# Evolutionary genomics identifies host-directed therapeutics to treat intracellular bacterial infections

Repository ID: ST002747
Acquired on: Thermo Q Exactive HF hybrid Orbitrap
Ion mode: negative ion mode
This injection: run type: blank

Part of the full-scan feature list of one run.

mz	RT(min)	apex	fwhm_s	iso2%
288.8508	6.91	7.0e4	4	-
382.8417	6.91	6.6e4	3	-
454.7760	6.91	4.8e4	3	-
218.9633	6.91	4.8e4	6	-
202.8923	6.91	4.6e4	5	-
236.9527	6.93	1.2e5	9	-
276.8899	6.93	6.4e4	7	-
108.9018	6.94	1.3e5	9	-
84.0091	6.94	1.0e5	40	-
110.8989	6.94	9.9e4	9	-
144.8930	6.94	9.2e4	2	-
150.8894	6.94	8.8e4	3	-
180.9309	6.94	7.9e4	7	-
348.8217	6.94	5.7e4	7	-
328.8101	6.94	3.0e5	7	15
217.8799	6.94	7.7e4	3	-
300.8151	6.94	6.1e4	5	-
97.0118	6.94	5.4e4	3	-
129.9756	6.94	5.2e4	7	-
135.8947	6.95	6.3e5	7	-
163.8973	6.95	4.3e5	11	-
132.9001	6.95	3.4e5	7	-
192.9287	6.95	2.8e5	28	-
137.8917	6.95	1.9e5	7	-
212.9108	6.95	7.7e4	7	-
144.9166	6.95	6.9e4	11	-
192.8582	6.95	6.7e4	9	-
169.8634	6.95	6.6e4	5	-
116.9246	6.95	6.6e4	3	-
115.9250	6.95	6.5e4	7	-
170.9020	6.95	5.8e4	5	-
318.7811	6.95	5.4e4	2	-
84.9386	6.95	4.9e4	3	-
115.8972	6.96	1.9e5	4	-
128.9284	6.96	9.8e4	8	-
115.9159	6.96	7.8e4	5	-
138.8899	6.96	7.3e4	9	-
119.9242	6.96	7.3e4	16	-
115.9161	6.96	6.5e4	12	-
83.9307	6.96	4.9e4	8	-
157.8626	6.96	9.6e4	9	-
154.8686	6.97	1.1e5	7	-
236.8170	6.97	1.1e5	6	-
121.9045	6.97	6.8e4	10	-
343.8861	6.97	6.3e4	6	-
172.8423	6.97	5.6e4	5	-
171.8605	6.97	5.1e4	5	-
155.8655	6.98	6.3e5	7	-
234.8198	6.98	2.5e5	6	-
179.8922	6.98	8.8e4	4	-
156.8657	6.98	8.6e4	6	-
301.8630	6.98	8.4e4	12	-
235.8201	6.98	5.0e4	6	-
91.0191	6.98	2.3e5	9	-
100.9516	6.98	2.2e5	8	-
160.9354	6.98	2.1e5	14	-
119.9074	6.98	1.9e5	12	-
91.0052	6.98	1.7e5	5	-
115.9428	6.98	1.7e5	6	-
165.8944	6.98	1.6e5	11	-
220.9878	6.98	1.5e5	3	-
144.9544	6.98	1.5e5	7	-
116.9509	6.98	1.4e5	6	-
244.8486	6.98	1.3e5	9	-
316.8328	6.98	1.2e5	17	-
100.9374	6.98	9.0e4	12	-
174.8870	6.98	8.5e4	16	-
91.0078	6.98	8.5e4	2	-
140.9860	6.98	7.3e4	11	-
135.9024	6.98	6.6e4	11	-
174.8394	6.98	6.2e4	5	-
184.8683	6.98	4.7e4	7	-
164.8974	6.98	4.6e4	14	-
261.8924	6.99	2.3e5	17	-
253.8267	6.99	1.9e5	10	-
144.9566	6.99	1.2e5	6	-
162.8425	6.99	9.3e4	7	-
137.8981	6.99	7.5e4	10	-
92.9279	6.99	7.0e4	36	-
151.8740	6.99	6.2e4	6	-
134.9244	6.99	6.0e4	9	-
128.8813	6.99	5.7e4	8	-
279.7671	6.99	5.7e4	7	-
199.8509	7.00	2.0e5	11	-
201.8020	7.00	1.3e5	5	-
136.8943	7.00	1.0e5	9	-
207.8366	7.00	8.5e4	7	-
164.8394	7.00	8.4e4	8	-
205.8397	7.00	8.1e4	6	-
193.8155	7.00	7.2e4	6	-
325.8832	7.00	4.6e4	7	-
100.9529	7.01	2.2e5	5	-
116.9315	7.01	9.2e4	3	-
277.7701	7.01	7.6e4	5	-
192.9000	7.01	6.3e4	13	-
295.8309	7.01	6.0e4	11	-
215.8685	7.01	4.6e4	11	-
299.8661	7.01	2.8e5	11	-
297.8691	7.01	2.6e5	11	-
173.8287	7.01	9.4e4	11	-
260.8159	7.01	8.7e4	7	-
241.7934	7.01	7.6e4	7	-
208.8249	7.01	6.9e4	8	-
115.9254	7.01	6.9e4	12	-
253.7938	7.01	6.8e4	5	-
223.8393	7.01	5.9e4	5	-
256.8463	7.01	5.4e4	10	-
182.8712	7.01	5.3e4	12	-
319.7707	7.01	5.1e4	8	-
216.8537	7.02	6.3e5	11	13
317.8302	7.02	6.1e5	18	-
167.8366	7.02	5.8e5	11	-
118.9241	7.02	5.5e5	18	-
265.8509	7.02	5.2e5	21	-
219.8453	7.02	4.0e5	18	-
171.8314	7.02	3.6e5	11	-
221.8423	7.02	2.6e5	19	-
256.8219	7.02	2.5e5	6	-
258.8188	7.02	2.4e5	11	-
294.8310	7.02	1.8e5	11	-
115.9442	7.02	1.7e5	4	-
100.9159	7.02	1.7e5	4	-
90.9885	7.02	1.5e5	5	-
263.8894	7.02	1.5e5	15	-
116.9523	7.02	1.5e5	4	-
319.8269	7.02	1.4e5	11	-
261.8131	7.02	1.3e5	10	-
115.8989	7.02	1.3e5	3	-
116.9063	7.02	1.1e5	3	-
161.9136	7.02	9.8e4	12	-
144.8928	7.02	9.6e4	5	-
234.8507	7.02	9.2e4	14	-
335.9120	7.02	8.5e4	10	-
201.8590	7.02	8.1e4	8	-
159.9390	7.02	7.1e4	11	-
189.8615	7.02	6.5e4	9	-
116.9333	7.02	6.5e4	12	-
115.9169	7.02	6.2e4	4	-
312.8361	7.02	6.1e4	7	-
221.9028	7.02	5.9e4	22	-
311.8334	7.02	5.1e4	6	-
200.8588	7.03	3.2e5	9	-
321.9035	7.03	1.0e5	16	-
126.8809	7.03	9.6e4	9	-
214.8593	7.03	8.5e4	10	-
235.8276	7.03	6.4e4	10	-
362.7797	7.03	4.7e4	6	-
249.0550	7.03	1.2e5	3	-
268.0877	7.03	1.1e5	4	-
372.8080	7.03	7.1e4	19	-
239.8517	7.03	6.9e4	8	-
91.0002	7.03	6.8e4	3	-
266.8508	7.03	6.0e4	3	-
138.9068	7.03	4.6e4	31	-
142.9816	7.04	1.1e5	12	-
116.9246	7.04	6.6e4	7	-
91.0069	7.05	7.7e4	7	-
162.9311	7.06	6.1e4	6	-
194.9241	7.07	1.2e5	24	-
178.9032	7.08	7.4e4	21	-
97.9313	7.08	6.4e4	6	-
325.8622	7.09	2.9e5	21	39
91.0003	7.09	8.6e4	4	-
277.8283	7.09	6.3e4	12	-
118.9326	7.09	6.3e4	12	-
279.8567	7.09	5.7e4	19	-
177.9030	7.09	4.5e5	22	-
359.8773	7.09	1.2e5	17	-
211.8853	7.09	9.1e4	11	-
269.8449	7.09	8.3e4	14	-
318.8299	7.09	8.1e4	17	-
388.8418	7.09	7.6e4	22	-
100.9378	7.09	7.5e4	4	-
238.9127	7.09	5.3e4	14	-
426.1902	7.09	4.6e4	2	-
96.9696	7.10	5.8e5	9	-
215.8767	7.10	5.7e5	21	-
267.8479	7.10	3.7e5	21	-
235.9261	7.10	2.7e5	55	-
223.9085	7.10	2.3e5	23	-
220.9878	7.10	2.2e5	5	-
232.8536	7.10	1.1e5	15	-
229.8742	7.10	9.0e4	28	-
90.9336	7.10	7.2e4	12	-
202.9289	7.10	6.4e4	8	-
148.9186	7.10	6.2e4	24	-
313.8379	7.10	6.1e4	13	-
123.0087	7.10	5.2e4	5	-
207.9185	7.10	5.0e4	27	-
147.9269	7.10	4.8e4	17	-
257.8565	7.10	4.7e4	10	-
173.0039	7.10	4.6e4	23	-
194.8555	7.10	4.6e4	12	-
90.9876	7.11	2.3e5	4	-
275.8797	7.11	1.3e5	22	-
176.9979	7.11	8.8e4	36	-
192.9113	7.11	8.0e4	20	-
260.9161	7.11	7.3e4	38	-
277.8767	7.11	5.3e4	20	-
206.9057	7.11	4.8e4	4	-
136.9097	7.12	1.3e5	37	-
196.8769	7.12	8.4e4	19	-
87.0088	7.14	3.9e5	119	-
214.8797	7.14	2.6e5	23	-
195.9058	7.14	2.2e5	28	-
223.0772	7.14	1.3e5	4	-
255.9267	7.14	1.0e5	19	-
196.9022	7.14	7.3e4	20	-
315.9379	7.14	7.0e4	7	-
140.9861	7.14	5.7e4	12	-
116.9334	7.14	5.5e4	6	-
340.0287	7.15	9.4e4	4	-
285.0004	7.15	6.5e4	13	-
118.9326	7.15	5.7e4	4	-
338.0805	7.15	4.6e4	4	-
239.0976	7.16	1.1e5	4	-
179.0874	7.16	1.1e5	3	-
308.0913	7.16	9.6e4	4	-
262.0858	7.16	5.0e4	3	-
216.8765	7.16	9.4e4	19	-
291.0902	7.16	7.6e4	4	-
298.0623	7.16	5.0e4	4	-
325.0278	7.16	4.7e4	3	-
273.8911	7.17	4.8e5	36	-
357.8806	7.17	1.5e5	19	-
221.0601	7.17	1.4e5	3	-
274.8910	7.17	1.1e5	29	-
197.9093	7.17	6.2e4	10	-
143.9155	7.17	4.9e4	17	-
100.9374	7.17	4.7e4	2	-
223.1026	7.18	2.0e5	3	-
184.9159	7.18	6.8e4	43	-
323.0273	7.18	6.8e4	4	-
275.8881	7.18	5.6e4	15	-
331.9326	7.18	5.5e4	17	-
96.9696	7.20	6.4e5	4	-
113.0089	7.20	4.6e4	2	-
267.0100	7.22	8.6e4	25	-
174.8287	7.22	7.7e4	23	-
78.9590	7.22	7.4e4	10	-
144.9773	7.23	7.0e4	6	-
142.9816	7.23	1.5e5	7	-
126.8809	7.24	1.1e5	29	-
194.9885	7.24	6.4e4	28	-
99.9258	7.25	5.1e5	7	-
117.9286	7.26	5.0e5	20	-
142.9816	7.26	1.5e5	2	-
209.0042	7.26	7.8e4	26	-
289.8854	7.26	6.7e4	23	-
336.8908	7.26	5.1e4	31	-
157.9312	7.27	1.4e5	11	-
137.9866	7.27	5.4e4	3	-
159.9437	7.27	5.1e4	8	-
187.8609	7.27	2.1e5	21	-
182.8963	7.27	1.1e5	41	-
116.9518	7.27	7.0e4	12	-
186.8655	7.27	6.2e4	24	-
339.8383	7.27	5.6e4	17	-
128.8780	7.28	6.8e4	35	-
158.8466	7.28	7.0e4	20	-
75.0087	7.29	3.8e5	28	-
335.8911	7.29	3.5e5	37	-
168.8362	7.29	2.1e5	30	-
252.9941	7.29	1.9e5	11	-
172.8677	7.29	1.3e5	32	-
189.8579	7.29	1.3e5	20	-
180.8996	7.29	3.3e5	42	-
90.9874	7.29	2.0e5	4	-
146.9233	7.29	8.6e4	19	-
94.9251	7.30	5.7e4	18	-
170.8332	7.30	3.4e5	28	-
172.8301	7.30	1.9e5	26	-
386.8414	7.30	1.1e5	33	-
77.0213	7.30	8.5e4	8	-
170.8707	7.31	2.0e5	41	-
91.0051	7.32	1.4e5	3	-
164.8360	7.34	2.6e5	24	-
116.9061	7.34	5.9e4	4	-
113.0086	7.34	5.6e4	5	-
112.9882	7.36	6.2e4	2	-
116.0352	7.38	3.5e5	51	-
183.0822	7.38	5.0e4	58	-
92.9957	7.39	8.8e4	10	-
231.9952	7.39	4.8e4	10	-
186.9338	7.41	7.4e4	26	-
408.8233	7.41	5.5e4	25	-
96.9601	7.41	5.0e4	34	-
224.1089	7.41	2.1e5	4	-
285.9085	7.41	1.7e5	38	-
292.0965	7.42	4.7e4	3	-
212.1089	7.42	4.8e4	3	-
119.9469	7.43	7.4e4	28	-
112.9880	7.43	7.0e4	3	-
116.9312	7.43	5.0e4	5	-
113.0086	7.44	7.0e4	2	-
116.9527	7.44	5.3e4	2	-
99.0088	7.44	4.9e4	51	-
102.9487	7.44	1.2e5	39	-
146.9385	7.45	5.8e5	38	-
90.9872	7.45	1.7e5	4	-
316.8745	7.45	5.4e4	23	-
267.0656	7.46	4.7e5	6	5
239.9030	7.46	1.1e5	37	-
248.8870	7.46	6.4e4	29	-
202.9973	7.47	1.2e5	3	-
144.9917	7.49	1.7e5	34	-
144.9773	7.49	1.0e5	10	-
91.0002	7.49	6.6e4	2	-
235.0035	7.49	1.6e5	9	-
154.9282	7.49	1.3e5	29	-
505.9885	7.49	1.1e5	19	-
403.8785	7.49	7.3e4	26	-
112.9647	7.49	7.3e4	7	-
242.8998	7.49	5.8e4	23	-
123.9019	7.49	4.7e4	31	-
91.0201	7.50	1.7e5	2	-
94.9950	7.51	1.8e5	36	-
94.9806	7.51	6.7e4	39	-
112.9883	7.52	9.2e4	2	-
196.8945	7.52	2.0e5	40	-
226.9948	7.52	6.8e4	35	-
238.8700	7.52	5.1e4	21	-
126.0308	7.52	4.8e4	25	-
472.8340	7.52	4.6e4	10	-
110.9757	7.53	2.6e5	3	-
80.9652	7.53	2.4e5	3	-
229.9372	7.53	2.3e5	30	-
184.0073	7.53	1.4e5	47	-
272.8829	7.53	7.1e4	26	-
191.0197	7.53	5.7e4	22	-
231.8653	7.53	5.2e4	6	-
233.9300	7.54	1.3e5	30	-
138.8600	7.55	5.3e4	20	-
102.0196	7.55	8.0e4	47	-
217.0297	7.55	5.3e4	11	-
264.8819	7.56	1.2e5	23	-
527.9707	7.56	5.1e4	13	-
113.0086	7.56	7.7e4	3	-
98.9719	7.57	2.3e5	17	-
215.0328	7.57	1.5e5	11	-
78.9590	7.57	1.2e5	17	-
240.8709	7.57	6.7e4	19	-
127.0011	7.57	6.7e4	33	-
130.9925	7.57	6.6e4	33	-
112.9991	7.57	6.5e4	22	-
299.9191	7.57	6.3e4	27	-
131.0349	7.57	6.3e4	46	-
209.9341	7.57	5.3e4	9	-
129.0193	7.57	5.0e4	18	-
103.0036	7.57	4.9e4	19	-
187.9418	7.58	5.6e5	30	-
136.8630	7.58	3.2e5	25	-
150.1154	7.58	1.1e5	4	-
259.0010	7.58	6.5e4	26	-
217.0129	7.58	6.3e4	15	-
188.9415	7.58	5.9e4	19	-
338.9886	7.58	5.7e4	19	-
291.0075	7.58	5.4e4	30	-
218.1029	7.58	4.9e4	3	-
152.0022	7.59	4.8e5	4	5
162.9823	7.59	5.5e4	20	-
258.9158	7.59	3.2e5	27	-
239.0976	7.59	2.7e5	3	-
142.9816	7.59	1.8e5	22	-
68.9957	7.59	1.5e5	37	-
121.0294	7.59	1.4e5	6	-
426.0223	7.59	1.3e5	31	-
119.0349	7.59	1.2e5	19	-
184.9856	7.59	1.1e5	18	-
188.9331	7.59	9.8e4	31	-
241.0105	7.59	6.4e4	31	-
231.9953	7.59	5.6e4	3	-
216.9284	7.60	1.0e5	14	-
307.0850	7.60	7.2e4	3	-
310.8875	7.60	5.1e4	14	-
237.8711	7.60	4.8e4	18	-
332.8693	7.60	1.0e5	13	-
148.0552	7.60	5.2e4	4	-
200.0234	7.60	5.2e4	2	-
164.9569	7.61	5.8e5	19	-
202.9974	7.61	8.8e4	3	-
194.9464	7.61	6.6e4	15	-
128.9595	7.61	2.3e5	22	-
113.0087	7.61	9.6e4	2	-
208.9345	7.62	5.1e5	13	-
210.9314	7.62	2.3e5	13	-
144.9773	7.62	1.4e5	10	-
206.9676	7.62	5.2e4	16	-
284.9162	7.62	4.7e4	12	-
146.9659	7.63	2.8e5	12	-
235.9535	7.63	1.5e5	8	-
286.9121	7.63	7.9e4	3	-
286.9508	7.63	6.3e4	3	-
400.8566	7.63	5.3e4	4	-
112.9912	7.63	4.9e4	2	-
218.9634	7.63	4.6e5	6	-
102.9568	7.63	3.1e5	25	-
232.9443	7.63	2.2e5	10	-
232.9247	7.63	1.4e5	3	-
173.9574	7.63	8.4e4	5	-
